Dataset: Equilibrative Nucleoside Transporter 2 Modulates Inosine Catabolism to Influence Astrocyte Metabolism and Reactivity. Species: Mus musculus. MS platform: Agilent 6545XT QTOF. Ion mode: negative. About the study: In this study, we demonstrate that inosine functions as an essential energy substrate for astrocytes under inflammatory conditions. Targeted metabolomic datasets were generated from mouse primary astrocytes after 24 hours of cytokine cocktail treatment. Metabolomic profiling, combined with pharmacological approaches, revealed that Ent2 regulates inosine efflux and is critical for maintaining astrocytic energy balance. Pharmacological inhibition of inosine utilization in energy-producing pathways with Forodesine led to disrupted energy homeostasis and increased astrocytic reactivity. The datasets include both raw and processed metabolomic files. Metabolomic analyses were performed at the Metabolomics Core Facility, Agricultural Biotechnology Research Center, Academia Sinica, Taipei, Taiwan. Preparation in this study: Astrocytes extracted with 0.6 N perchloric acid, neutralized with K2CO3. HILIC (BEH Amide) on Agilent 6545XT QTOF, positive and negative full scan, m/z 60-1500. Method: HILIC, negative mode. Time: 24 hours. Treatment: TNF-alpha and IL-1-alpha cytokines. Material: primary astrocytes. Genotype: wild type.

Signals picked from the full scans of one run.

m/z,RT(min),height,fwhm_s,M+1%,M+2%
488.9,5.45,4.8e2,4,-,-
412.9,5.45,4.5e2,5,-,-
232.9,5.46,1.1e3,9,-,-
250.0,5.46,7.6e2,2,-,-
129.0,5.46,4.7e2,2,-,-
85.0,5.46,4.6e2,18,-,-
426.0,5.47,3.1e4,3,7,-
524.0,5.47,8.1e2,3,-,-
199.0,5.48,3.9e2,3,-,-
216.9,5.49,6.8e2,9,-,-
322.0,5.51,1.1e3,3,-,-
167.0,5.53,4.1e3,4,-,-
140.0,5.55,5.7e3,4,-,-
185.0,5.55,1.8e3,3,-,-
238.0,5.56,6.2e2,4,-,-
338.1,5.59,1.1e3,3,-,-
73.0,5.59,5.0e2,2,-,-
73.0,5.60,9.2e2,3,-,-
117.0,5.60,7.7e2,3,-,-
101.0,5.65,1.6e3,3,-,-
726.1,5.67,2.7e3,2,24,-
362.6,5.67,1.9e3,2,19,-
147.0,5.67,1.6e3,13,-,-
363.1,5.67,7.1e2,2,-,-
103.0,5.67,6.5e2,8,-,-
425.1,5.67,4.4e2,2,-,-
340.6,5.67,5.0e2,2,-,-
403.0,5.69,1.2e3,3,-,-
280.0,5.72,5.2e2,4,-,-
191.0,5.72,1.3e4,15,6,-
87.0,5.72,1.3e4,13,3,-
85.0,5.72,7.5e3,9,-,-
129.0,5.72,2.2e3,14,-,-
59.0,5.72,5.2e2,11,-,-
123.0,5.72,5.1e2,6,-,-
168.0,5.73,5.6e3,5,-,-
242.1,5.73,9.8e2,5,-,-
111.0,5.74,9.3e3,13,6,-
610.1,5.74,4.7e2,3,-,-
67.0,5.75,3.8e2,4,-,-
86.0,5.77,3.9e2,12,-,-
295.0,5.78,1.7e3,11,-,-
337.0,5.78,5.4e2,14,-,-
174.9,5.79,1.1e3,11,-,-
173.0,5.79,3.8e2,7,-,-
234.9,5.80,5.3e2,10,-,-
294.0,5.81,4.9e2,11,-,-
592.1,5.82,1.0e3,3,-,-
155.0,5.82,4.5e2,7,-,-
173.0,5.84,3.8e2,8,-,-
194.9,5.86,6.5e2,2,-,-
579.0,5.88,1.5e4,2,10,-
588.0,5.88,4.8e2,5,-,-
506.0,5.89,6.6e4,4,6,1
426.0,5.89,1.2e3,5,-,-
528.0,5.89,9.8e2,6,-,-
158.9,5.89,4.6e2,4,-,-
543.9,5.90,1.6e3,6,-,-
217.0,5.90,4.9e2,6,-,-
320.1,5.91,9.0e3,3,9,-
302.1,5.91,6.3e3,3,10,-
240.1,5.91,2.2e3,3,-,-
110.0,5.91,1.7e3,3,-,-
216.1,5.92,9.7e2,3,-,-
194.9,5.94,4.9e2,6,-,-
174.9,5.96,1.3e3,6,-,-
234.9,5.97,4.6e2,6,-,-
85.0,5.99,4.3e3,14,-,-
435.1,6.02,5.1e2,8,-,-
112.0,6.02,4.9e2,8,-,-
436.1,6.03,2.6e3,3,15,-
442.0,6.03,1.4e3,4,-,-
422.1,6.03,5.3e2,2,-,-
259.0,6.04,9.5e2,3,-,-
173.0,6.09,1.5e3,6,-,-
154.9,6.09,1.2e3,6,-,-
197.0,6.09,4.6e2,5,-,-
79.0,6.10,1.1e4,12,-,-
59.0,6.10,4.5e2,7,-,-
173.1,6.10,4.4e2,4,-,-
141.0,6.12,3.9e2,6,-,-
483.0,6.16,2.6e3,4,-,-
403.6,6.16,7.6e2,3,-,-
633.1,6.16,6.7e2,6,-,-
305.1,6.17,2.6e3,5,-,-
305.6,6.17,7.7e2,4,-,-
611.1,6.17,4.7e4,5,13,5
272.1,6.17,1.4e3,5,-,-
306.1,6.17,1.1e3,5,-,-
304.1,6.17,6.2e2,4,-,-
128.0,6.17,5.0e2,5,-,-
742.1,6.17,5.0e2,3,-,-
649.1,6.19,1.0e3,6,-,-
123.9,6.22,4.1e2,8,-,-
85.0,6.33,1.9e3,4,-,-
482.0,6.33,1.2e3,4,-,-
535.1,6.33,8.0e2,3,-,-
295.0,6.33,4.3e2,10,-,-
79.0,6.34,6.8e3,3,-,-
62.0,6.37,4.0e2,8,-,-
